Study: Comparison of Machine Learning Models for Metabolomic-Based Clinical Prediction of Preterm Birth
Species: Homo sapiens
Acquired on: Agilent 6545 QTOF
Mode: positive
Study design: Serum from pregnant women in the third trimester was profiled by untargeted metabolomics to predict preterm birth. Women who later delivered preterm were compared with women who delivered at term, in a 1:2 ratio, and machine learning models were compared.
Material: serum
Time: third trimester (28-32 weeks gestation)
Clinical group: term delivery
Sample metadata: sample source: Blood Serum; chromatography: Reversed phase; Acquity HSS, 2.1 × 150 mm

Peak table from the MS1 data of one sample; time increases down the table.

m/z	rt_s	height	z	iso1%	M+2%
92.006	645	5.4e2	-	-	-
883.594	645	8.6e2	-	-	-
421.254	647	6.4e2	-	-	-
335.124	648	1.6e3	-	-	-
665.425	648	6.6e2	2	81	-
567.349	648	1.3e3	1	34	-
367.187	648	1.3e3	-	-	-
548.853	649	1.7e3	-	-	-
451.315	649	5.4e2	-	-	-
548.352	650	3.3e3	1	20	-
545.874	650	9.4e2	-	-	-
438.788	650	5.8e2	-	-	-
432.281	651	6.5e2	-	-	-
409.197	651	2.6e3	1	23	-
438.286	651	1.2e3	-	-	-
508.374	651	7.1e2	-	-	-
650.451	652	6.4e2	-	-	-
546.375	652	6.0e2	-	-	-
853.583	652	5.4e2	-	-	-
431.780	652	1.4e3	-	-	-
649.448	653	1.9e3	-	-	-
428.801	653	9.4e2	2	38	-
431.279	653	2.9e3	-	-	-
314.304	653	1.3e3	-	-	-
643.913	653	6.1e2	-	-	-
269.247	654	9.2e2	-	-	-
839.568	654	1.4e3	1	35	-
567.348	654	1.1e3	1	31	-
643.412	654	9.2e2	-	-	-
245.148	654	5.6e2	-	-	-
339.157	655	3.1e3	1	23	38
517.273	655	1.2e3	1	35	-
91.008	655	9.7e2	-	-	-
140.068	655	9.3e2	-	-	-
518.367	655	8.8e2	-	-	-
695.395	655	8.0e2	-	-	-
226.951	655	7.6e2	-	-	-
490.335	655	7.2e2	-	-	-
341.206	655	7.2e2	-	-	-
90.976	655	6.9e2	-	-	-
239.131	655	6.3e2	-	-	-
298.130	655	6.2e2	-	-	-
369.127	656	1.3e3	-	-	-
280.160	656	1.2e3	-	-	-
526.339	656	3.0e3	-	-	-
523.861	656	9.1e2	-	-	-
579.291	657	3.0e3	1	34	-
205.085	657	5.2e2	-	-	-
279.158	657	3.3e3	-	-	-
324.216	657	2.7e3	1	22	-
409.197	657	2.3e3	1	24	-
411.092	657	1.1e3	1	39	-
527.342	657	5.3e2	-	-	-
524.363	658	6.2e2	-	-	-
526.840	659	1.6e3	-	-	-
253.143	660	7.1e2	-	-	-
354.262	661	1.3e3	-	-	-
621.399	661	1.2e3	2	60	-
355.244	662	6.8e2	-	-	-
795.542	662	1.2e3	1	44	-
409.265	663	1.7e3	2	53	-
502.350	663	5.4e2	-	-	-
504.326	664	3.1e3	2	59	-
327.228	665	2.1e3	1	23	-
70.991	666	1.3e3	-	-	-
501.848	666	9.2e2	-	-	-
605.422	666	8.3e2	-	-	-
599.386	667	1.3e3	2	74	-
327.249	667	8.8e2	-	-	-
186.583	667	9.7e2	-	-	-
347.254	667	5.5e2	-	-	-
505.329	667	5.4e2	-	-	-
297.239	667	5.4e2	-	-	-
596.907	667	5.5e2	-	-	-
479.835	671	7.9e2	2	58	-
482.313	672	2.8e3	2	46	-
751.516	672	1.1e3	-	-	-
361.176	672	2.1e3	1	23	-
581.364	673	8.9e2	-	-	-
577.874	673	9.4e2	-	-	-
387.252	673	5.9e2	-	-	-
577.373	674	1.6e3	-	-	-
366.206	674	6.1e2	-	-	-
349.176	676	1.5e3	1	21	-
391.186	678	1.0e3	1	26	-
581.364	678	9.9e2	-	-	-
439.188	679	4.0e3	1	22	33
385.167	679	1.4e3	1	21	-
190.599	679	8.8e2	-	-	-
645.387	679	5.6e2	-	-	-
211.112	679	1.3e3	2	31	-
167.595	679	6.5e2	-	-	-
173.132	679	6.5e2	-	-	-
595.343	679	5.8e2	-	-	-
460.801	679	8.2e2	-	-	-
460.268	679	5.7e2	-	-	-
532.382	680	1.3e3	1	24	-
321.239	680	1.2e3	1	24	-
650.420	681	6.8e2	-	-	-
552.882	681	5.5e2	-	-	-
